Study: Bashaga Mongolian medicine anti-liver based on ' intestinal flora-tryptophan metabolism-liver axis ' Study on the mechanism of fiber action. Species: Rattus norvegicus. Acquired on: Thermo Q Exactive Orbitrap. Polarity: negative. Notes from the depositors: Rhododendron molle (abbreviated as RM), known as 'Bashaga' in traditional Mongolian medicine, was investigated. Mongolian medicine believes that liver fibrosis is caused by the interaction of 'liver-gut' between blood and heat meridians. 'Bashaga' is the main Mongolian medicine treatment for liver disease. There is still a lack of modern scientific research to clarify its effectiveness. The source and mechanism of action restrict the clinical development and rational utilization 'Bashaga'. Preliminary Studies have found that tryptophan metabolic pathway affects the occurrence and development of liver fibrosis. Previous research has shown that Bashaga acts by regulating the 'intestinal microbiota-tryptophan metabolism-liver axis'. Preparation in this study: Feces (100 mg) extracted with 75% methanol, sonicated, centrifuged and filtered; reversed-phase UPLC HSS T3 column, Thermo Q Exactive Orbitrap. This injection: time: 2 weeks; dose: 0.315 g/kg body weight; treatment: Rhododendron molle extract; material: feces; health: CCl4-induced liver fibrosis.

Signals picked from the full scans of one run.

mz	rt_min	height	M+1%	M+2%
174.8861	10.60	5.1e4	-	-
587.4993	10.60	5.1e4	-	-
171.9458	10.60	4.4e4	-	-
285.1893	10.60	4.2e4	-	-
454.3169	10.63	4.4e5	32	-
466.3072	10.63	1.4e5	-	-
333.9380	10.63	1.2e5	-	-
469.3315	10.63	1.1e5	-	-
456.2723	10.63	1.1e5	-	-
321.0431	10.63	1.0e5	-	-
519.0717	10.63	9.8e4	-	-
747.3766	10.63	6.6e4	-	-
274.8852	10.63	6.3e4	-	-
517.0749	10.63	6.2e4	-	-
785.5763	10.63	6.1e4	-	-
427.8497	10.63	5.8e4	-	-
116.8930	10.63	5.6e4	-	-
212.9101	10.63	5.6e4	-	-
364.9814	10.63	5.3e4	-	-
760.5168	10.63	5.1e4	-	-
322.9758	10.63	4.9e4	-	-
521.3825	10.63	4.8e4	-	-
306.8230	10.63	4.8e4	-	-
498.2970	10.63	4.1e4	-	-
376.8522	10.63	4.0e4	-	-
310.8412	10.63	3.9e4	-	-
416.3375	10.67	2.1e5	-	-
267.9277	10.67	1.7e5	-	-
137.0232	10.67	1.6e5	-	-
284.8408	10.67	1.6e5	-	-
184.9149	10.67	1.5e5	-	-
201.8581	10.67	1.5e5	-	-
352.2852	10.67	1.4e5	-	-
115.9150	10.67	1.2e5	-	-
438.1191	10.67	1.1e5	-	-
422.2884	10.67	1.0e5	-	-
295.9223	10.67	8.7e4	-	-
382.1449	10.67	8.6e4	-	-
185.9678	10.67	6.0e4	-	-
174.0009	10.67	5.1e4	-	-
177.0911	10.67	5.1e4	-	-
359.8626	10.67	4.8e4	-	-
323.9090	10.67	4.7e4	-	-
454.2263	10.70	2.5e5	-	-
471.3476	10.70	1.4e5	-	-
254.9883	10.70	1.4e5	-	-
253.1441	10.70	1.2e5	-	-
356.9562	10.70	7.1e4	-	-
367.9178	10.70	6.1e4	-	-
411.8961	10.70	4.1e4	-	-
473.2815	10.70	3.8e4	-	-
157.0106	10.70	3.4e4	-	-
182.0060	10.70	3.1e4	-	-
429.1944	10.74	2.2e5	-	-
142.9277	10.74	1.9e5	-	-
590.4494	10.74	8.6e4	-	-
401.1630	10.74	8.0e4	-	-
136.8618	10.74	7.0e4	-	-
415.3214	10.74	6.8e4	-	-
213.0146	10.74	4.8e4	-	-
488.1353	10.78	1.4e5	-	-
475.3421	10.78	1.3e5	-	-
323.8130	10.78	7.3e4	-	-
541.3193	10.78	5.1e4	-	-
389.3058	10.81	1.7e5	-	-
307.2638	10.81	1.5e5	-	-
286.8834	10.81	4.9e4	-	-
461.3270	10.85	3.9e5	29	-
461.3633	10.85	2.0e5	38	-
265.9504	10.85	1.2e5	-	-
445.3321	10.85	5.8e4	-	-
533.0510	10.85	5.1e4	-	-
561.2876	10.85	5.0e4	-	-
438.9309	10.85	5.0e4	-	-
663.3554	10.85	5.0e4	-	-
339.1477	10.88	4.6e5	-	-
360.1163	10.88	2.9e5	-	-
492.2419	10.88	2.6e5	-	-
181.0707	10.88	2.4e5	-	-
555.2775	10.88	1.6e5	-	-
209.0659	10.88	1.1e5	-	-
176.8423	10.88	1.1e5	-	-
160.9343	10.88	1.1e5	-	-
509.0550	10.88	9.9e4	-	-
457.3328	10.88	9.5e4	-	-
117.0179	10.88	5.6e4	-	-
475.2877	10.88	5.3e4	-	-
331.0248	10.88	4.3e4	-	-
385.1684	10.88	4.3e4	-	-
555.2409	10.92	5.5e5	-	-
310.2386	10.92	2.8e5	-	-
115.9150	10.92	1.9e5	-	-
439.2462	10.92	1.1e5	-	-
431.1921	10.92	1.1e5	-	-
370.9440	10.92	1.0e5	-	-
237.0610	10.92	1.0e5	-	-
346.9965	10.92	8.6e4	-	-
427.1786	10.92	8.6e4	-	-
147.9618	10.92	7.2e4	-	-
602.4450	10.92	6.5e4	-	-
615.4942	10.92	6.3e4	-	-
136.0253	10.92	5.7e4	-	-
248.9600	10.95	3.8e5	-	-
195.9966	10.95	3.8e5	-	-
604.5073	10.95	2.8e5	29	21
395.1526	10.95	2.7e5	-	-
316.9474	10.95	2.5e5	-	-
285.9666	10.95	2.1e5	-	-
180.9720	10.95	1.9e5	-	-
589.4468	10.95	1.8e5	-	-
194.9049	10.95	1.7e5	-	-
353.9541	10.95	1.7e5	-	-
659.5571	10.95	1.7e5	-	-
279.0090	10.95	1.7e5	-	-
399.1839	10.95	1.6e5	-	-
523.3044	10.95	1.6e5	-	-
471.3471	10.95	1.3e5	-	-
408.1606	10.95	1.1e5	-	-
384.9349	10.95	1.1e5	-	-
197.9623	10.95	1.0e5	-	-
495.3143	10.95	9.8e4	-	-
137.0092	10.95	8.9e4	-	-
115.9524	10.95	8.5e4	-	-
443.2466	10.95	7.3e4	-	-
629.5106	10.95	7.1e4	-	-
149.0093	10.95	6.9e4	-	-
137.9654	10.95	6.5e4	-	-
303.0301	10.95	6.4e4	-	-
520.9089	10.95	6.2e4	-	-
421.9412	10.95	6.1e4	-	-
178.8389	10.95	5.6e4	-	-
469.9121	10.95	5.0e4	-	-
568.5296	10.95	3.6e4	-	-
495.3471	10.95	3.4e4	-	-
251.0921	10.95	3.1e4	-	-
511.3073	10.95	3.0e4	-	-
101.9323	10.99	6.0e5	11	-
614.5358	10.99	4.9e5	47	-
517.2619	10.99	4.1e5	42	-
566.3536	10.99	4.0e5	-	-
458.2939	10.99	2.8e5	-	-
115.9153	10.99	2.1e5	-	-
521.2938	10.99	1.8e5	-	-
329.0278	10.99	1.7e5	-	-
187.9408	10.99	1.7e5	-	-
365.2358	10.99	1.6e5	-	-
356.0470	10.99	1.6e5	-	-
301.0327	10.99	1.5e5	-	-
539.3366	10.99	1.5e5	-	-
116.9306	10.99	1.5e5	-	-
328.0517	10.99	1.4e5	-	-
116.9237	10.99	1.4e5	-	-
129.0180	10.99	1.4e5	-	-
439.3785	10.99	1.2e5	-	-
116.9213	10.99	1.0e5	-	-
180.8391	10.99	9.9e4	-	-
539.3039	10.99	9.0e4	-	-
452.9224	10.99	8.2e4	-	-
263.9848	10.99	8.1e4	-	-
401.9250	10.99	7.8e4	-	-
216.9438	10.99	7.2e4	-	-
331.9723	10.99	7.0e4	-	-
367.2460	10.99	6.9e4	-	-
587.4308	10.99	5.9e4	-	-
306.9188	10.99	3.1e4	-	-
153.0042	10.99	3.1e4	-	-
475.3783	11.03	2.5e5	-	-
473.3632	11.03	2.2e5	12	-
499.3053	11.03	2.1e5	-	-
543.3331	11.03	1.8e5	54	-
538.3377	11.03	1.1e5	-	-
193.0860	11.03	1.1e5	-	-
560.3195	11.03	9.5e4	-	-
686.4653	11.03	9.1e4	-	-
573.2879	11.03	8.9e4	-	-
613.4435	11.03	7.0e4	-	-
609.4721	11.03	6.2e4	-	-
418.3406	11.06	1.5e5	-	-
280.9749	11.06	5.1e4	-	-
265.0562	11.06	4.4e4	-	-
354.3010	11.10	5.9e5	-	-
299.2588	11.10	5.6e5	-	-
202.9054	11.10	9.4e4	-	-
547.0704	11.10	7.7e4	-	-
223.8403	11.10	6.6e4	-	-
512.3053	11.10	4.5e4	-	-
430.3534	11.13	7.6e4	-	-
418.9149	11.13	4.5e4	-	-
239.1283	11.13	4.1e4	-	-
134.9205	11.13	3.8e4	-	-
687.4677	11.13	3.4e4	-	-
106.0397	11.17	5.8e5	-	-
417.3370	11.17	5.6e5	-	-
271.9786	11.17	1.5e5	-	-
145.0498	11.17	6.0e4	-	-
443.3161	11.17	5.5e4	-	-
214.8585	11.17	5.5e4	-	-
204.9236	11.17	5.1e4	-	-
459.3472	11.17	4.9e4	-	-
191.1069	11.17	4.5e4	-	-
100.9245	11.17	4.4e4	-	-
435.9054	11.17	4.4e4	-	-
540.3074	11.17	4.1e4	-	-
157.0509	11.17	4.0e4	-	-
376.8529	11.17	3.8e4	-	-
348.9620	11.17	3.7e4	-	-
591.4625	11.20	3.5e5	42	-
461.3635	11.20	2.2e5	32	-
284.8409	11.20	1.4e5	-	-
412.2888	11.20	1.4e5	-	-
363.9870	11.20	9.9e4	-	-
350.9277	11.20	8.4e4	-	-
282.9405	11.20	6.0e4	-	-
302.9566	11.20	5.9e4	-	-
748.9291	11.20	5.7e4	-	-
102.9365	11.20	5.5e4	-	-
214.9526	11.20	5.2e4	-	-
289.9020	11.20	4.5e4	-	-
404.9237	11.20	4.1e4	-	-
212.9100	11.20	4.0e4	-	-
424.9433	11.20	4.0e4	-	-
208.9764	11.20	3.2e4	-	-
698.4204	11.20	3.2e4	-	-
549.3640	11.24	5.7e5	25	-
566.3538	11.24	2.4e5	-	-
304.9368	11.24	1.3e5	-	-
477.3039	11.24	8.8e4	-	-
367.9180	11.24	8.3e4	-	-
130.0398	11.24	7.4e4	-	-
266.9845	11.24	4.8e4	-	-
352.9051	11.24	4.1e4	-	-
236.9489	11.24	3.7e4	-	-
313.2383	11.28	2.4e5	-	-
367.2636	11.28	1.0e5	-	-
387.9342	11.28	6.0e4	-	-
405.1734	11.31	4.4e5	-	-
567.4623	11.31	2.7e5	-	-
519.2775	11.31	6.2e4	-	-
325.2747	11.31	6.2e4	-	-
119.0236	11.31	3.7e4	-	-
700.9055	11.31	3.5e4	-	-
402.3009	11.35	5.0e5	32	-
173.9252	11.35	5.4e4	-	-
316.0184	11.35	4.1e4	-	-
426.8005	11.35	3.7e4	-	-
324.2540	11.38	1.7e5	-	-
371.8609	11.38	1.6e5	-	-
479.2832	11.38	1.6e5	32	-
535.2727	11.38	7.9e4	-	-
314.8346	11.38	4.6e4	-	-
324.8132	11.38	3.9e4	-	-
285.8411	11.38	3.8e4	-	-
222.8401	11.42	2.8e5	-	-
313.8360	11.42	1.9e5	-	-
575.3789	11.42	9.4e4	-	-
310.8415	11.42	7.8e4	-	-
295.9225	11.42	7.6e4	-	-
397.8132	11.42	4.8e4	-	-
357.8891	11.42	4.5e4	-	-
220.8456	11.42	4.2e4	-	-
393.8429	11.42	4.1e4	-	-
493.7677	11.42	4.1e4	-	-
116.8937	11.42	3.9e4	-	-
380.3167	11.46	2.2e5	24	-
463.3427	11.46	1.1e5	19	-
323.8128	11.46	9.6e4	-	-
431.3133	11.46	5.9e4	-	-
480.2419	11.46	5.1e4	-	-
244.8483	11.46	5.1e4	-	-
626.7928	11.46	5.0e4	-	-
419.9510	11.46	3.6e4	-	-
314.8784	11.49	1.7e5	-	-
456.8383	11.49	1.4e5	-	-
481.2988	11.49	1.3e5	25	-
399.8555	11.49	9.4e4	-	-
227.9059	11.49	6.1e4	-	-
269.2119	11.49	5.5e4	-	-
544.8340	11.49	5.4e4	-	-
199.9107	11.49	5.0e4	-	-
456.8811	11.49	4.7e4	-	-
467.8429	11.49	3.6e4	-	-
183.9157	11.49	3.5e4	-	-
351.9620	11.49	3.4e4	-	-
201.8581	11.53	4.3e5	10	-
198.8635	11.53	2.1e5	-	-
153.8674	11.53	2.1e5	-	-
253.7934	11.53	1.7e5	-	-
235.8195	11.53	1.7e5	-	-
499.3094	11.53	1.6e5	42	-
543.3353	11.53	1.4e5	-	-
199.8502	11.53	1.4e5	-	-
255.7906	11.53	1.3e5	-	-
286.8835	11.53	1.2e5	-	-
218.8243	11.53	1.2e5	-	-
202.8565	11.53	1.1e5	-	-
232.8248	11.53	7.8e4	-	-
463.2881	11.53	7.2e4	-	-
452.8955	11.53	6.8e4	-	-
371.9036	11.53	6.2e4	-	-
611.8880	11.53	5.1e4	-	-
530.3094	11.56	4.3e5	-	-
513.3191	11.56	2.9e5	31	-
332.9317	11.56	2.8e5	-	-
236.8165	11.56	2.8e5	-	-
399.1838	11.56	2.7e5	-	-
146.9206	11.56	1.9e5	-	-
405.1733	11.56	1.6e5	-	-
118.8983	11.56	1.6e5	-	-
150.8883	11.56	1.5e5	-	-
138.8888	11.56	1.4e5	-	-
197.8070	11.56	1.3e5	-	-
134.8993	11.56	1.3e5	-	-
374.8793	11.56	1.1e5	-	-
115.8868	11.56	9.8e4	-	-
596.2861	11.56	7.9e4	-	-
270.9317	11.56	6.3e4	-	-
152.8855	11.56	5.9e4	-	-
625.5151	11.56	5.9e4	-	-
120.8952	11.56	5.4e4	-	-
134.8517	11.56	5.4e4	-	-
459.8571	11.56	4.9e4	-	-
527.3041	11.56	4.0e4	-	-
621.4722	11.56	3.0e4	-	-
431.1892	11.60	5.0e5	-	-
527.2831	11.60	4.9e5	-	-
528.2417	11.60	2.8e5	44	-
119.9456	11.60	2.3e5	-	-
132.8666	11.60	2.1e5	-	-
194.9049	11.60	1.8e5	-	-
178.8427	11.60	1.6e5	-	-
147.9618	11.60	1.5e5	-	-
186.9104	11.60	1.1e5	-	-
195.8101	11.60	9.0e4	-	-
121.9427	11.60	8.9e4	-	-
101.9795	11.60	3.2e4	-	-
153.0042	11.60	3.2e4	-	-
142.9277	11.63	3.2e5	-	-
497.2938	11.63	2.6e5	-	-
461.3597	11.63	2.3e5	-	-
444.3691	11.63	1.5e5	-	-
134.8883	11.63	1.0e5	-	-
160.9342	11.63	6.4e4	-	-
158.9380	11.63	4.1e4	-	-
353.0275	11.63	3.7e4	-	-
394.3320	11.67	5.2e5	34	-
428.3164	11.67	5.1e5	24	-
617.5102	11.67	5.1e5	56	-
494.2574	11.67	4.0e5	-	-
353.1634	11.67	3.7e5	-	-
102.9306	11.67	2.5e5	-	-
216.8796	11.67	2.4e5	-	-
248.9214	11.67	2.2e5	-	-
133.9223	11.67	2.0e5	-	-
491.3122	11.67	1.8e5	-	-
600.5201	11.67	1.3e5	53	-
327.2901	11.67	1.3e5	-	-
204.9311	11.67	1.2e5	-	-
218.8759	11.67	1.2e5	-	-
259.9500	11.67	1.1e5	-	-
216.9439	11.67	8.9e4	-	-
130.9277	11.67	8.5e4	-	-
180.8405	11.67	8.2e4	-	-
588.4656	11.67	7.5e4	-	-
268.7788	11.67	7.1e4	-	-
163.9108	11.70	1.7e5	-	-
747.3771	11.70	1.5e5	43	-
219.9462	11.70	1.5e5	-	-
155.8644	11.70	1.4e5	-	-
177.9075	11.70	1.2e5	-	-
176.8423	11.70	9.6e4	-	-
181.0132	11.70	8.5e4	-	-
245.0024	11.70	6.9e4	-	-
570.5091	11.70	6.3e4	-	-
200.9538	11.70	5.8e4	-	-
482.9282	11.70	5.4e4	-	-
145.9177	11.70	5.2e4	-	-
115.9153	11.74	2.2e5	-	-
541.8162	11.74	8.3e4	-	-
482.3483	11.78	5.2e5	30	-
465.3578	11.78	4.6e5	-	-
519.2777	11.78	2.7e5	-	-
146.9206	11.78	2.0e5	-	-
455.3293	11.78	1.6e5	-	-
425.3052	11.78	1.4e5	-	-
365.1788	11.78	7.7e4	-	-
494.2575	11.81	4.2e5	31	-
457.3279	11.81	2.8e5	30	-
545.2932	11.81	2.6e5	39	-
327.2538	11.81	2.5e5	-	-
507.3142	11.81	1.8e5	32	-
115.8857	11.81	9.5e4	-	-
561.2873	11.81	8.5e4	-	-
537.3250	11.81	7.5e4	-	-
283.9182	11.81	6.8e4	-	-
180.8409	11.81	6.2e4	-	-
539.3039	11.85	5.6e5	35	-
439.3786	11.85	4.0e5	33	-
379.1789	11.85	3.5e5	-	-
587.4996	11.85	3.3e5	27	-
693.4529	11.85	2.6e5	-	-
